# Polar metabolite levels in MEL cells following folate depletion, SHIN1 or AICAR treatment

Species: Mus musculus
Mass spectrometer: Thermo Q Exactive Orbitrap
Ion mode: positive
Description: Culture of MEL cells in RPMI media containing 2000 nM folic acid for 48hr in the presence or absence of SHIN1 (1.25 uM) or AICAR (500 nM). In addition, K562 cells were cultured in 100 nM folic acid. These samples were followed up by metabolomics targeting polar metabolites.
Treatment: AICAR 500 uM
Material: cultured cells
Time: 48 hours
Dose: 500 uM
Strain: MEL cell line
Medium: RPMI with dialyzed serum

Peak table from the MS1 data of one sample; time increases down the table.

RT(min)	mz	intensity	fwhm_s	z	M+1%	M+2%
14.31	258.110	6.0e5	8	1	9	-
14.63	252.163	5.9e5	24	2	26	-
14.63	156.077	4.4e5	148	-	-	-
14.65	159.169	5.0e5	66	-	-	-
14.71	258.110	5.8e5	2	1	10	-
14.80	258.110	7.5e5	3	1	8	-
14.88	258.110	1.4e6	3	1	9	-
14.88	147.077	6.5e5	36	-	-	-
15.15	258.110	5.6e5	4	1	9	-
15.50	120.066	3.3e5	164	-	-	-
15.57	104.071	8.9e5	156	-	-	-
15.60	119.082	5.9e5	45	-	-	-
16.07	72.081	1.4e6	117	-	-	-
16.10	154.045	3.1e5	342	-	-	-
16.47	176.103	3.0e5	31	-	-	-
16.55	89.107	1.5e6	200	-	-	-
16.55	72.081	1.3e6	85	-	-	-
16.55	152.048	9.5e5	456	-	-	-
16.55	163.072	9.2e5	153	1	6	-
16.55	128.107	6.7e5	220	1	8	-
16.92	75.055	9.9e5	39	1	3	-
16.92	143.040	4.1e5	181	-	-	-
17.30	105.066	4.0e5	34	1	5	-
17.47	147.169	6.7e5	196	-	-	-
17.55	250.051	2.9e5	14	-	-	-
17.57	234.077	2.1e6	25	1	6	7
17.57	165.087	1.1e6	28	1	9	-
17.57	140.972	5.1e5	17	-	-	-
17.60	180.964	3.9e5	34	-	-	-
17.69	128.992	4.0e5	7	-	-	-
17.72	128.948	1.5e6	9	-	-	-
17.74	91.717	2.9e5	13	-	-	-
17.76	212.033	6.8e5	23	-	-	-
17.76	128.992	5.8e5	7	-	-	-
17.76	169.950	5.6e5	27	-	-	-
17.79	128.958	1.8e6	11	-	-	-
17.79	665.821	1.1e6	18	-	-	-
17.79	297.921	4.2e5	20	-	-	-
17.79	128.944	3.5e5	6	-	-	-
17.79	128.942	2.8e5	9	-	-	-
17.81	128.958	2.2e6	13	-	-	-
17.81	275.914	2.1e6	23	-	-	-
17.81	601.848	1.4e6	17	-	-	-
17.81	398.885	1.2e6	20	-	-	-
17.81	342.886	9.2e5	23	-	-	-
17.81	559.856	8.4e5	16	-	-	-
17.81	791.794	8.3e5	13	-	-	-
17.81	853.795	8.3e5	16	-	-	-
17.81	749.803	8.3e5	18	-	-	-
17.81	319.904	7.6e5	23	-	-	-
17.81	802.785	6.7e5	14	-	-	-
17.81	274.898	6.1e5	12	-	-	-
17.81	487.868	5.7e5	20	1	46	-
17.81	937.776	4.5e5	13	-	-	-
17.81	625.787	4.4e5	10	-	-	-
17.81	824.767	3.2e5	11	-	-	-
17.81	823.296	3.0e5	6	2	110	-
17.81	307.896	3.0e5	9	-	-	-
17.81	340.865	3.0e5	18	-	-	-
17.81	907.779	3.0e5	14	-	-	-
17.81	644.341	2.9e5	6	-	-	-
17.81	801.814	2.9e5	7	-	-	-
17.81	835.758	2.6e5	16	-	-	-
17.81	781.304	2.6e5	14	-	-	-
17.81	519.824	2.5e5	3	-	-	-
17.81	466.857	9.2e5	17	-	-	-
17.81	426.869	3.7e5	18	-	-	-
17.83	128.948	1.8e6	6	-	-	-
17.83	610.866	1.4e6	23	-	-	-
17.83	694.848	1.3e6	23	-	-	-
17.83	581.839	1.2e6	18	-	-	-
17.83	643.839	1.2e6	18	-	-	-
17.83	623.829	1.1e6	17	-	-	-
17.83	539.848	1.0e6	16	-	-	-
17.83	769.812	9.4e5	14	-	-	-
17.83	634.820	7.6e5	17	-	-	-
17.83	864.785	7.6e5	16	-	-	-
17.83	603.820	7.5e5	14	-	-	-
17.83	455.865	7.4e5	13	1	11	-
17.83	360.878	7.0e5	7	-	-	-
17.83	778.830	6.7e5	18	-	-	-
17.83	758.821	6.2e5	17	-	-	-
17.83	583.811	5.5e5	16	-	-	-
17.83	917.768	5.2e5	14	-	-	-
17.83	848.720	3.6e5	14	-	-	-
17.83	371.882	3.4e5	5	-	-	-
17.83	932.704	3.4e5	21	-	-	-
17.83	897.757	3.0e5	16	-	-	-
17.83	602.349	2.9e5	13	-	-	-
17.83	633.349	2.6e5	7	-	-	-
17.83	381.904	2.6e5	6	-	-	-
17.84	435.855	1.4e6	16	-	-	-
17.84	358.918	1.3e6	27	-	-	-
17.84	413.874	8.3e5	8	-	-	-
17.84	413.861	6.7e5	14	-	-	-
17.84	274.926	3.3e5	21	-	-	-
17.84	475.874	3.1e5	10	-	-	-
17.86	782.776	2.0e6	20	-	-	-
17.86	760.794	2.0e6	16	1	11	-
17.86	800.813	2.0e6	18	-	-	-
17.86	720.776	1.9e6	20	-	-	-
17.86	212.936	1.7e6	27	-	-	-
17.86	906.777	1.7e6	17	-	-	-
17.86	804.759	1.7e6	18	-	-	-
17.86	696.821	1.4e6	16	-	-	-
17.86	541.820	1.4e6	13	1	9	-
17.86	884.795	1.3e6	18	-	-	-
17.86	685.829	1.3e6	17	-	-	-
17.86	276.914	1.2e6	23	-	-	-
17.86	826.740	1.2e6	17	-	-	-
17.86	528.857	1.2e6	10	-	-	-
17.86	519.840	1.1e6	9	-	-	-
17.86	393.864	1.1e6	16	-	-	-
17.86	727.821	1.1e6	18	-	-	-
17.86	844.776	1.0e6	18	-	-	-
17.86	497.856	9.9e5	14	-	-	-
17.86	833.786	9.5e5	11	-	-	-
17.86	499.828	9.3e5	15	-	-	-
17.86	590.857	9.0e5	16	-	-	-
17.86	674.838	8.7e5	16	-	-	-
17.86	811.804	8.5e5	17	-	-	-
17.86	968.777	7.7e5	16	-	-	-
17.86	274.936	7.7e5	24	-	-	-
17.86	605.793	7.3e5	17	-	-	-
17.86	517.866	7.0e5	9	-	-	-
17.86	729.794	5.9e5	13	-	-	-
17.86	667.794	5.7e5	14	-	-	-
17.86	656.802	5.4e5	16	-	-	-
17.86	687.802	5.4e5	14	-	-	-
17.86	948.767	5.1e5	14	-	-	-
17.86	954.686	4.9e5	20	-	-	-
17.86	866.759	4.8e5	13	-	-	-
17.86	886.766	4.8e5	13	-	-	-
17.86	444.874	4.6e5	7	-	-	-
17.86	959.758	4.1e5	13	-	-	-
17.86	697.321	2.8e5	13	-	-	-
17.86	621.856	2.7e5	7	-	-	-
17.86	770.313	2.6e5	14	-	-	-
17.86	582.340	2.6e5	11	-	-	-
17.86	420.867	2.1e6	20	1	6	-
17.86	466.842	6.6e5	16	1	12	-
17.86	477.847	5.5e5	14	-	-	-
17.86	382.879	5.0e5	19	-	-	-
17.88	822.795	2.4e6	17	-	-	-
17.88	698.766	1.4e6	18	-	-	-
17.88	612.838	1.2e6	17	-	-	-
17.88	780.803	1.0e6	17	-	-	-
17.88	742.758	1.0e6	20	-	-	-
17.88	928.760	9.5e5	20	-	-	-
17.88	718.803	8.3e5	16	-	-	-
17.88	875.777	7.4e5	11	-	-	-
17.88	561.829	6.7e5	18	-	-	-
17.88	594.803	6.0e5	14	-	-	-
17.88	842.803	5.9e5	13	-	-	-
17.88	645.811	5.7e5	16	-	-	-
17.88	771.785	4.8e5	10	-	-	-
17.88	509.851	4.4e5	14	-	-	-
17.88	950.739	4.1e5	18	-	-	-
17.88	464.858	4.1e5	18	-	-	-
17.88	815.748	3.9e5	11	-	-	-
17.88	711.757	3.4e5	10	-	-	-
17.88	317.916	2.8e5	7	-	-	-
17.89	354.895	1.5e6	23	-	-	-
17.89	381.878	1.1e6	21	-	-	-
17.90	707.812	9.1e5	16	-	-	-
17.90	550.839	7.5e5	20	-	-	-
17.90	709.784	5.7e5	13	-	-	-
17.90	813.777	5.2e5	16	-	-	-
17.90	320.904	4.2e5	23	-	-	-
17.90	554.815	3.3e5	18	-	-	-
17.90	91.717	2.9e5	6	-	-	-
17.93	764.739	1.4e6	20	-	-	-
17.93	236.922	1.3e6	26	-	-	-
17.93	128.915	7.3e5	17	-	-	-
17.93	990.759	6.1e5	17	-	-	-
17.93	870.703	4.4e5	13	-	-	-
17.93	740.785	4.3e5	16	-	-	-
17.93	751.776	3.9e5	16	-	-	-
17.93	625.803	3.8e5	9	-	-	-
17.93	866.727	3.5e5	6	-	-	-
17.93	788.791	3.4e5	13	-	-	-
17.93	128.940	3.2e5	7	-	-	-
17.93	572.822	2.5e5	9	-	-	-
17.95	128.949	1.8e6	7	-	-	-
17.95	170.950	4.5e5	21	-	-	-
17.95	633.851	4.1e5	20	1	53	-
17.95	442.901	4.0e5	20	-	-	-
17.95	620.825	3.7e5	13	-	-	-
17.95	102.974	3.2e5	17	-	-	-
17.95	872.771	3.2e5	13	-	-	-
17.95	128.943	3.2e5	7	-	-	-
17.95	527.887	3.0e5	21	-	-	-
17.95	910.722	2.7e5	20	-	-	-
17.98	662.817	4.5e5	10	-	-	-
17.98	673.807	3.3e5	10	-	-	-
17.98	547.834	3.0e5	8	-	-	-
17.98	888.741	2.7e5	13	-	-	-
17.98	861.780	2.5e5	7	-	-	-
18.00	128.959	2.1e6	11	-	-	-
18.00	128.960	1.1e6	11	-	-	-
18.00	234.930	6.4e5	6	-	-	-
18.00	128.992	5.5e5	7	-	-	-
18.00	128.963	4.1e5	17	-	-	-
18.00	631.816	4.0e5	13	-	-	-
18.00	735.808	3.9e5	14	-	-	-
18.00	682.824	3.3e5	10	-	-	-
18.00	454.833	3.3e5	10	-	-	-
18.00	799.780	2.9e5	9	-	-	-
18.00	474.843	2.7e5	9	-	-	-
18.00	569.816	2.7e5	9	-	-	-
18.00	766.807	2.6e5	10	-	-	-
18.02	820.733	3.8e5	13	-	-	-
18.02	819.790	3.5e5	6	-	-	-
18.02	693.817	3.5e5	13	-	-	-
18.02	777.799	3.3e5	13	-	-	-
18.02	780.714	3.3e5	14	-	-	-
18.02	724.817	3.0e5	9	-	-	-
18.02	715.799	3.0e5	13	-	-	-
18.02	505.843	2.8e5	12	-	-	-
18.05	546.804	1.4e6	7	-	-	-
18.05	692.785	1.2e6	11	-	-	-
18.05	674.748	1.1e6	10	-	-	-
18.05	608.777	1.0e6	14	-	-	-
18.05	652.768	8.6e5	13	-	-	-
18.05	651.826	5.6e5	9	-	-	-
18.05	600.816	4.7e5	6	-	-	-
18.05	798.750	4.5e5	11	-	-	-
18.05	816.787	4.5e5	10	-	-	-
18.05	746.800	4.5e5	10	-	-	-
18.05	838.767	4.1e5	11	-	-	-
18.05	609.834	3.9e5	16	-	-	-
18.05	726.791	3.9e5	13	-	-	-
18.05	922.751	3.6e5	10	-	-	-
18.05	549.807	3.2e5	10	-	-	-
18.05	642.809	3.0e5	14	-	-	-
18.05	536.843	2.9e5	6	-	-	-
18.05	640.834	2.9e5	9	-	-	-
18.05	757.789	2.8e5	6	-	-	-
18.05	900.769	2.8e5	11	-	-	-
18.05	516.834	2.8e5	12	-	-	-
18.05	758.730	2.7e5	10	-	-	-
18.05	622.798	2.7e5	13	-	-	-
18.05	432.851	2.7e5	11	-	-	-
18.05	567.844	2.5e5	7	-	-	-
18.05	527.825	2.7e5	9	-	-	-
18.07	608.803	1.2e6	11	-	-	-
18.07	670.804	1.1e6	11	-	-	-
18.07	648.822	9.3e5	11	-	-	-
18.07	714.767	7.4e5	13	-	-	-
18.07	732.804	7.3e5	11	-	-	-
18.07	736.750	5.0e5	13	-	-	-
18.07	589.825	4.2e5	11	-	-	-
18.07	397.852	3.3e5	11	-	-	-
18.07	710.822	3.0e5	16	-	-	-
18.07	443.842	2.9e5	10	-	-	-
18.07	860.749	2.9e5	7	-	-	-
18.07	91.717	2.8e5	14	-	-	-
18.07	436.841	6.5e5	11	-	-	-
18.09	440.839	2.3e6	13	1	6	9
18.09	502.813	2.2e6	14	1	8	-
18.09	568.785	2.1e6	13	-	-	-
18.09	524.821	1.6e6	11	1	6	11
18.09	586.822	1.3e6	14	-	-	-
18.09	564.840	1.2e6	13	-	-	-
18.09	630.785	1.1e6	13	-	-	-
18.09	754.785	4.8e5	13	-	-	-
18.09	146.931	3.8e5	9	-	-	-
18.09	128.993	3.4e5	9	-	-	-
18.09	714.740	3.4e5	11	-	-	-
18.09	776.768	3.2e5	9	-	-	-
18.09	626.839	3.0e5	10	-	-	-
18.09	659.813	2.9e5	9	-	-	-
18.10	398.846	4.7e5	14	-	-	-
18.12	268.902	1.6e6	14	1	6	8
18.12	480.857	1.6e6	14	1	10	9
18.12	502.839	1.5e6	11	1	11	-
18.12	542.858	1.4e6	13	-	-	-
18.12	396.874	1.2e6	15	-	-	-
18.12	584.759	1.1e6	11	-	-	-
18.12	144.921	5.8e5	9	-	-	-
18.12	624.777	5.6e5	11	-	-	-
18.12	374.867	5.5e5	12	-	-	-
18.12	646.759	5.4e5	11	-	-	-
18.12	690.722	4.6e5	10	-	-	-
18.12	624.750	4.5e5	11	-	-	-
18.12	730.742	3.5e5	11	-	-	-
18.12	770.759	3.0e5	10	-	-	-
18.12	854.741	2.8e5	10	-	-	-
18.14	224.913	1.9e6	17	-	-	-
18.14	312.892	1.8e6	14	-	-	-
18.14	330.877	8.9e5	14	-	-	-
18.14	686.777	5.8e5	10	-	-	-
18.14	562.777	5.4e5	11	-	-	-
18.14	668.742	4.6e5	11	-	-	-
18.14	752.723	2.7e5	11	-	-	-
18.15	518.787	9.4e5	10	1	6	22
18.17	456.813	1.4e6	9	1	9	14
18.17	540.796	6.7e5	10	1	12	13
18.17	602.796	6.2e5	13	-	-	-
18.17	708.759	3.7e5	10	-	-	-
18.17	748.776	3.5e5	13	-	-	-
18.19	478.795	2.4e6	10	1	6	16
18.19	434.831	1.5e6	10	1	5	16
18.19	558.832	1.0e6	10	-	-	-
18.19	496.831	1.0e6	10	1	9	22
18.19	412.848	9.1e5	10	-	-	-
18.19	518.813	8.8e5	10	-	-	-
18.19	228.910	7.4e5	14	-	-	-
18.19	580.814	6.5e5	11	-	-	-
18.19	664.795	6.1e5	11	-	-	-
18.19	724.733	3.2e5	9	-	-	-
18.19	684.715	3.0e5	9	-	-	-
18.19	746.717	2.8e5	7	-	-	-
18.19	706.696	2.7e5	10	-	-	-
18.19	786.733	2.7e5	7	-	-	-
18.21	428.797	2.0e6	10	1	4	22
18.21	494.769	1.7e6	9	1	5	24
18.21	328.866	1.3e6	11	-	-	-
18.21	600.733	7.8e5	10	-	-	-
18.21	534.761	7.6e5	7	1	8	31
18.21	596.788	6.1e5	10	-	-	-
18.21	80.954	5.8e5	17	-	-	-
18.21	240.887	5.2e5	13	-	-	-
18.21	556.769	5.1e5	9	-	-	-
18.21	578.751	5.1e5	9	-	-	-
18.21	618.769	4.7e5	10	-	-	-
18.21	616.706	4.2e5	9	-	-	-
18.21	702.751	4.2e5	7	-	-	-
18.21	640.751	4.2e5	9	-	-	-
18.21	680.768	4.1e5	10	-	-	-
18.21	662.733	4.0e5	9	-	-	-
18.21	346.851	3.7e5	7	-	-	-
18.21	572.743	3.1e5	10	-	-	-
18.21	160.893	3.1e5	9	-	-	-
18.21	718.726	3.0e5	7	-	-	-
18.21	656.725	2.6e5	9	-	-	-
18.22	472.787	8.8e5	10	-	-	-
18.24	202.892	1.3e6	14	-	-	-
18.24	512.805	7.9e5	10	-	-	-
18.24	284.876	7.6e5	10	-	-	-
18.24	574.805	6.4e5	11	-	-	-
18.24	244.884	6.4e5	13	-	-	-
18.24	534.787	5.3e5	9	1	10	37
18.24	550.735	4.2e5	10	-	-	-
18.24	696.743	3.3e5	10	-	-	-
18.24	594.725	3.3e5	9	-	-	-
18.24	634.742	2.5e5	10	-	-	-
18.24	510.743	1.0e6	10	1	5	30
18.24	450.805	1.0e6	10	-	-	-
18.24	368.820	4.0e5	10	-	-	-
18.26	366.822	1.9e6	11	-	-	-
18.26	488.761	6.3e5	9	-	-	-
18.26	161.905	6.2e5	19	-	-	-
18.26	590.780	5.6e5	13	-	-	-
18.26	612.761	4.1e5	11	-	-	-
18.26	446.769	3.6e5	7	-	-	-
18.26	632.680	2.7e5	10	-	-	-
18.26	444.771	9.8e5	10	-	-	-
18.26	528.780	5.8e5	10	1	15	34
18.28	404.778	1.6e6	10	1	5	29
18.28	96.928	1.1e6	9	-	-	-
18.28	466.779	7.3e5	10	1	8	28
18.28	428.822	6.7e5	11	1	3	24
18.28	550.761	3.8e5	10	-	-	-
18.28	650.717	2.7e5	9	-	-	-
18.28	712.717	2.5e5	10	-	-	-
18.31	344.840	9.7e5	13	1	6	22
18.31	138.920	6.5e5	30	-	-	-
18.31	460.745	5.8e5	11	1	2	38
18.31	628.735	4.5e5	10	-	-	-
18.31	566.734	3.1e5	13	-	-	-
18.31	164.898	3.1e5	17	-	-	-
18.31	262.856	2.9e5	17	-	-	-
18.31	382.796	1.7e6	13	1	4	28
18.31	444.796	7.8e5	12	-	-	-
18.31	526.717	5.5e5	10	-	-	-
18.31	504.735	3.6e5	11	1	6	-
18.33	260.858	1.2e6	15	-	-	-
18.33	420.752	9.6e5	12	-	-	-
18.33	482.753	5.5e5	12	-	-	-
18.33	606.754	5.1e5	14	-	-	-
18.33	544.754	5.1e5	12	-	-	-
18.33	520.709	3.2e5	12	-	-	-
18.33	322.858	3.1e5	14	-	-	-
18.33	362.812	2.7e5	13	-	-	-
18.33	582.708	2.6e5	14	-	-	-
18.33	446.794	2.6e5	11	-	-	-
18.34	542.691	4.0e5	11	-	-	-
18.36	422.750	3.4e5	12	1	2	20
18.36	644.709	3.2e5	13	-	-	-
18.36	436.726	3.9e5	16	-	-	-
18.36	476.719	2.6e5	13	-	-	-
18.38	360.814	9.0e5	16	1	5	-
18.40	354.780	1.4e6	14	1	3	38
18.40	398.770	1.0e6	14	1	4	34
18.40	460.771	6.6e5	13	-	-	-
18.40	180.872	5.2e5	19	-	-	-
18.40	622.727	4.2e5	13	-	-	-
18.40	498.727	3.3e5	13	-	-	-
18.43	232.842	1.8e6	17	-	-	-
